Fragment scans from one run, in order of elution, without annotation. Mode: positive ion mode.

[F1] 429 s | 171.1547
ProductMz;intensity
55.056;19
72.047;99
83.088;30
89.074;85
100.115;3
111.084;4
171.154;100

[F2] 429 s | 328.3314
ProductMz;intensity
55.056;12
56.052;15
57.072;10
67.056;9
69.072;8
71.088;3
79.057;6
81.072;7
82.068;5
83.088;6
93.072;4
95.088;6
107.089;3
109.105;3
280.309;9
292.309;9
310.319;100

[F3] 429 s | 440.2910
ProductMz;intensity
55.056;3
57.035;7
57.072;23
67.056;4
69.072;7
71.088;15
81.072;9
83.088;5
85.104;8
95.088;11
109.105;5
299.267;100

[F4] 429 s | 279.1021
ProductMz;intensity
51.956;2
67.056;3
85.067;2
95.088;3
149.028;43
166.994;2
173.057;3
201.053;33
204.049;4
219.063;42
279.101;100

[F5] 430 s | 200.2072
ProductMz;intensity
53.083;3
55.936;3
57.072;8
70.067;3
71.052;7
74.099;9
88.078;15
114.975;5
128.954;6
130.163;24
135.950;6
144.143;11
182.198;4
200.207;100

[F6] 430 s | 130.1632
ProductMz;intensity
57.072;9
74.026;4
74.099;11
78.001;16
84.083;2
86.009;4
87.007;72
88.115;45
96.012;3
113.967;13
130.163;100

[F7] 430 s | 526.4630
ProductMz;intensity
57.072;5
69.072;6
81.072;10
88.042;8
93.072;4
95.088;8
98.987;5
106.053;4
121.105;5
123.121;3
149.101;100
154.067;4
197.087;18
341.316;18
427.367;11

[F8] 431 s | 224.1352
ProductMz;intensity
56.944;8
58.067;17
60.083;8
72.939;7
77.041;3
79.057;23
91.057;17
93.073;69
95.052;4
97.972;11
105.048;3
113.967;43
119.053;9
121.069;27
131.978;7
141.963;21
155.979;8
159.974;25
165.060;39
177.962;4
200.978;6
224.135;100

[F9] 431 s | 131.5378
ProductMz;intensity
69.072;6
79.001;7
86.099;98
88.007;100
89.118;3
97.013;43
115.968;18
116.976;5

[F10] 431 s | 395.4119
ProductMz;intensity
57.072;5
58.067;57
81.072;17
84.083;100
95.088;4
123.121;38
256.271;5
322.320;5
378.383;5
395.411;88

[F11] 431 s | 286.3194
ProductMz;intensity
57.072;5
58.067;84
62.062;11
140.162;4
211.890;4
286.319;100

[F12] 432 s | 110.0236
ProductMz;intensity
72.939;3
78.001;21
87.007;100
96.012;5

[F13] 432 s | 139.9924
ProductMz;intensity
50.016;3
57.937;34
58.067;30
69.072;8
83.063;8
116.975;100
134.875;4

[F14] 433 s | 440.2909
ProductMz;intensity
55.056;3
57.035;5
57.072;22
62.062;19
67.056;4
69.072;6
71.088;14
81.072;8
83.088;4
85.104;7
95.088;9
98.987;3
109.105;5
155.015;3
268.271;7
299.267;100
379.235;5
422.279;4

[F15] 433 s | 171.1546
ProductMz;intensity
55.056;18
72.047;100
80.069;3
83.088;24
89.074;83
171.154;90

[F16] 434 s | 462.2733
ProductMz;intensity
57.072;14
69.072;6
71.088;10
95.089;9
98.011;5
99.910;6
120.970;28
121.105;6
146.003;11
149.102;6
164.014;12
195.009;13
218.924;6
237.106;6
298.840;6
299.266;31
333.979;7
401.217;28
419.229;100
462.273;59

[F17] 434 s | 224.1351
ProductMz;intensity
56.944;8
58.067;14
60.083;7
72.939;7
79.057;22
91.057;18
93.073;72
95.052;4
96.941;3
97.972;9
103.057;3
113.967;38
119.053;8
121.069;22
131.978;7
141.963;21
155.980;8
159.974;25
165.060;37
177.962;5
200.979;6
224.135;100

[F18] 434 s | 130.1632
ProductMz;intensity
57.072;9
74.026;4
74.099;10
78.001;8
86.009;2
87.007;45
88.115;43
96.012;2
113.967;9
130.163;100

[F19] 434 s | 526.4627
ProductMz;intensity
57.072;6
67.056;3
69.072;4
71.088;3
81.072;7
85.104;4
88.042;12
93.073;3
95.088;9
98.988;3
106.053;5
107.089;3
109.104;4
121.105;4
123.120;5
149.101;100
155.015;4
165.096;5
189.132;4
197.087;24
341.314;16
427.368;20

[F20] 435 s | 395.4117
ProductMz;intensity
57.072;4
58.067;55
81.072;17
84.083;100
123.120;33
128.140;3
256.272;4
322.321;7
378.384;4
395.411;87

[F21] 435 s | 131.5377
ProductMz;intensity
69.072;7
79.001;7
86.099;100
88.007;93
97.013;29
115.968;15
116.975;6

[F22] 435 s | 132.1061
ProductMz;intensity
69.072;6
79.001;3
86.099;100
88.007;66
89.005;46
97.013;35
98.010;18
115.968;11
116.975;4
117.963;4
132.106;3

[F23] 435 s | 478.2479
ProductMz;intensity
69.072;4
81.072;7
95.089;4
121.105;4
161.976;10
165.097;7
179.987;8
187.792;4
269.717;4
316.220;4
337.284;13
417.193;8
435.204;52
478.248;100

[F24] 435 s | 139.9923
ProductMz;intensity
57.937;25
58.067;36
69.072;4
70.067;5
83.063;15
116.976;100
128.028;4

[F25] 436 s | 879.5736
ProductMz;intensity
57.035;4
57.072;15
62.062;26
71.088;7
81.946;5
85.104;6
95.088;12
162.073;5
172.798;5
268.271;7
299.267;100
379.233;6
422.280;35
435.487;5
440.290;62
465.728;5

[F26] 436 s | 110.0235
ProductMz;intensity
78.001;22
87.007;100
96.012;8

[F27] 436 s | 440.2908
ProductMz;intensity
57.035;3
57.072;16
62.062;23
67.056;3
69.072;5
71.088;9
81.072;6
83.088;4
85.104;7
95.088;7
98.987;4
109.104;4
155.015;5
268.272;10
299.267;100
379.235;7
422.278;5
440.289;4

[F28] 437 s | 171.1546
ProductMz;intensity
55.056;15
72.047;100
83.088;28
89.074;77
171.154;91

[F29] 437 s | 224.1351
ProductMz;intensity
56.944;11
58.067;16
60.083;10
72.939;8
79.057;25
91.057;19
93.073;77
95.052;5
97.972;13
103.058;3
105.047;4
113.967;51
118.946;3
119.053;8
121.068;25
131.978;10
141.963;25
155.979;6
159.974;31
165.060;40
200.978;8
224.135;100

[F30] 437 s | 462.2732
ProductMz;intensity
57.035;6
57.072;11
71.088;9
81.072;8
95.088;5
120.970;9
149.101;9
195.010;8
299.266;28
401.216;33
419.066;6
419.229;100
452.701;6
462.272;54

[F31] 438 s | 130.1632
ProductMz;intensity
57.072;9
74.026;4
74.099;8
78.001;18
86.009;4
86.099;3
87.007;89
88.115;43
96.012;7
113.967;14
130.163;100

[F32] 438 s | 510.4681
ProductMz;intensity
69.072;4
71.088;4
73.910;3
81.072;5
83.088;5
121.105;5
143.989;5
149.101;83
151.080;17
174.108;6
175.117;9
189.133;100
191.112;7
203.149;11
411.374;44
428.486;5
429.344;10
483.978;4

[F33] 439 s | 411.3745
ProductMz;intensity
55.056;3
69.072;7
81.072;6
83.088;5
91.057;3
93.073;5
95.088;6
97.104;3
105.073;4
109.104;4
121.105;6
133.106;4
149.101;100
174.109;13
175.117;20
189.133;85
203.149;11
360.153;3
411.373;12

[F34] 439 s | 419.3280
ProductMz;intensity
57.072;50
61.952;5
71.088;100
85.104;55
90.885;6
127.151;6
149.028;87
161.994;5
227.128;6

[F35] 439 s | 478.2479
ProductMz;intensity
55.056;8
67.056;11
69.072;7
81.072;13
95.088;10
109.104;6
123.121;6
149.100;9
165.097;8
176.008;4
197.118;4
197.151;5
201.843;5
256.811;5
265.765;5
337.283;46
387.015;5
390.694;5
417.194;5
435.203;54
451.414;5
478.248;100

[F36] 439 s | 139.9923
ProductMz;intensity
55.031;6
57.937;31
58.067;33
69.072;4
70.067;9
72.083;4
83.063;13
116.976;100
133.128;4

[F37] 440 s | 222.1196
ProductMz;intensity
58.067;44
91.057;37
107.052;14
108.981;7
111.972;21
118.045;15
119.053;52
135.049;33
157.979;13
163.044;22
178.128;26
222.119;100

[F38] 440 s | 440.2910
ProductMz;intensity
57.035;4
57.072;20
62.062;24
67.056;4
69.072;5
71.088;14
81.072;6
83.088;3
85.104;7
95.088;9
98.987;4
109.104;4
155.015;5
268.271;11
299.267;100
379.236;7
422.278;6

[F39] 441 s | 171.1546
ProductMz;intensity
55.056;18
72.047;98
83.088;25
89.074;89
100.115;3
171.154;100

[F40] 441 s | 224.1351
ProductMz;intensity
56.944;11
58.067;15
60.083;9
72.939;10
77.041;3
79.057;25
91.057;19
93.073;71
95.052;6
97.972;14
105.048;4
113.967;54
119.053;7
121.069;25
131.978;8
141.963;29
155.979;7
159.974;38
165.060;38
177.962;4
200.980;8
224.135;100

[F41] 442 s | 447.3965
ProductMz;intensity
52.029;3
57.072;5
59.066;3
69.072;4
77.034;5
81.072;5
85.104;4
130.139;4
149.101;100
160.106;4
174.110;7
175.117;11
182.185;4
189.133;79
203.148;7
208.146;5
411.375;14

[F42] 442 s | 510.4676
ProductMz;intensity
69.072;6
81.072;4
83.088;3
95.089;3
119.089;3
149.101;77
174.109;3
175.117;10
189.133;100
191.112;3
203.149;9
411.374;34
429.384;4

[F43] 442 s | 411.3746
ProductMz;intensity
69.072;9
81.072;4
84.083;14
93.073;5
95.088;5
105.073;3
121.105;3
149.101;94
160.093;3
174.109;14
175.117;24
189.133;100
203.149;11
411.373;19

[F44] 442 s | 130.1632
ProductMz;intensity
57.072;9
74.026;4
74.099;13
78.001;18
86.009;2
87.007;50
88.115;46
96.012;5
113.967;13
130.163;100

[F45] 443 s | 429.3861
ProductMz;intensity
55.056;3
69.072;7
81.072;5
93.073;6
95.089;4
121.105;5
149.101;100
174.109;9
175.117;13
189.133;75
203.150;11
411.375;8

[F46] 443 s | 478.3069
ProductMz;intensity
55.056;9
62.062;32
67.056;23
69.072;12
79.057;10
81.072;28
83.088;8
91.057;7
93.073;7
95.088;21
98.987;9
109.104;10
119.089;5
121.106;8
165.096;9
263.244;6
306.288;9
337.284;100
417.193;5
435.202;35
460.296;9
478.308;6

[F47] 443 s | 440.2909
ProductMz;intensity
57.035;5
57.072;23
62.062;28
69.072;4
71.088;13
81.072;5
83.088;4
85.104;8
95.088;8
98.987;4
109.104;3
155.015;4
268.271;12
299.267;100
379.235;8
422.277;7

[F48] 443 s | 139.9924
ProductMz;intensity
55.031;5
57.937;31
58.067;42
69.072;6
70.067;11
83.063;14
98.964;5
116.975;100
139.992;6

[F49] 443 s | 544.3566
ProductMz;intensity
60.083;18
67.056;5
71.075;4
86.099;54
91.057;4
98.987;5
104.110;100
125.004;25
182.144;3
184.079;84
312.014;3
464.341;3
526.346;9
544.357;35

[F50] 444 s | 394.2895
ProductMz;intensity
55.056;11
67.056;13
69.072;27
76.024;12
79.057;13
81.072;100
91.057;6
93.073;38
95.088;51
97.104;6
105.073;8
107.089;34
109.105;40
119.089;7
121.105;28
122.031;44
123.121;19
135.121;20
137.137;8
149.137;23
163.153;7
203.184;6

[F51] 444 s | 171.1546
ProductMz;intensity
55.056;20
72.047;100
83.088;27
89.074;80
100.115;5
171.154;94

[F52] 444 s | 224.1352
ProductMz;intensity
56.944;12
58.067;14
60.083;7
72.939;10
79.057;23
90.950;4
91.057;16
93.073;65
97.972;12
105.048;4
113.967;51
119.053;9
121.069;25
131.978;12
141.963;32
155.980;8
156.987;4
159.974;37
165.060;35
177.962;5
200.978;8
224.135;100

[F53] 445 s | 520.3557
ProductMz;intensity
60.083;15
67.056;4
71.075;3
81.072;5
86.099;51
104.110;100
125.003;23
184.079;83
502.343;7
520.356;30

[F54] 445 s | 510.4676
ProductMz;intensity
81.072;7
83.933;5
109.105;5
149.101;58
165.096;9
165.965;5
175.117;10
189.133;100
203.149;8
228.808;5
323.019;7
411.374;19
429.384;10

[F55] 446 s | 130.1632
ProductMz;intensity
57.072;8
74.026;3
74.099;12
78.001;16
87.007;78
88.115;51
96.012;7
113.967;16
130.163;100

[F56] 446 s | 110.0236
ProductMz;intensity
78.001;20
87.007;100
96.012;7

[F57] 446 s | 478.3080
ProductMz;intensity
55.056;12
62.062;50
67.056;28
69.072;18
81.072;32
83.088;8
93.073;11
95.088;31
98.987;9
105.073;7
107.088;12
109.104;10
149.101;7
155.016;9
164.088;13
165.096;36
263.244;11
306.288;11
337.283;100
442.356;16
460.300;9
460.369;16

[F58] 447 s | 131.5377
ProductMz;intensity
69.072;8
79.001;8
86.099;100
87.007;4
88.007;88
89.118;4
97.013;41
115.968;17
116.975;4

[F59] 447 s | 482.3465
ProductMz;intensity
51.911;5
57.035;5
57.072;54
67.057;10
69.072;11
71.088;39
81.072;19
85.030;6
85.104;10
95.088;38
104.060;6
109.105;12
149.101;14
211.212;22
222.133;7
229.223;6
285.252;100
303.262;33
376.785;6

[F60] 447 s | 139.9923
ProductMz;intensity
57.937;27
58.067;33
69.072;7
70.067;8
70.103;4
72.083;9
83.063;14
116.976;100

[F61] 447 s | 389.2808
ProductMz;intensity
55.056;15
69.072;14
81.072;17
83.088;6
93.073;9
95.089;8
105.073;6
107.089;12
121.105;11
137.100;7
149.101;19
151.080;8
165.096;100
177.097;8
191.112;13
199.119;6
203.113;12
205.128;14
231.144;8
343.275;6
371.271;33
389.281;23

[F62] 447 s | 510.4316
ProductMz;intensity
69.072;6
81.073;7
95.088;8
123.121;6
149.101;32
151.080;100
165.096;15
167.941;4
175.117;8
177.097;6
189.133;39
191.112;21
205.128;8
378.196;7
379.205;8
393.216;23
407.238;6
411.375;10
429.348;14
452.232;21
503.846;5

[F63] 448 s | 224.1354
ProductMz;intensity
56.944;12
58.067;12
60.083;9
72.939;12
79.057;19
91.057;16
93.073;67
95.052;4
97.972;14
105.048;4
113.967;56
114.952;3
119.053;8
121.068;23
131.978;11
141.963;33
155.980;9
156.987;3
159.974;34
165.060;40
200.979;7
224.135;100

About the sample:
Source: Mus musculus
Acquired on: Q Exactive
Dataset: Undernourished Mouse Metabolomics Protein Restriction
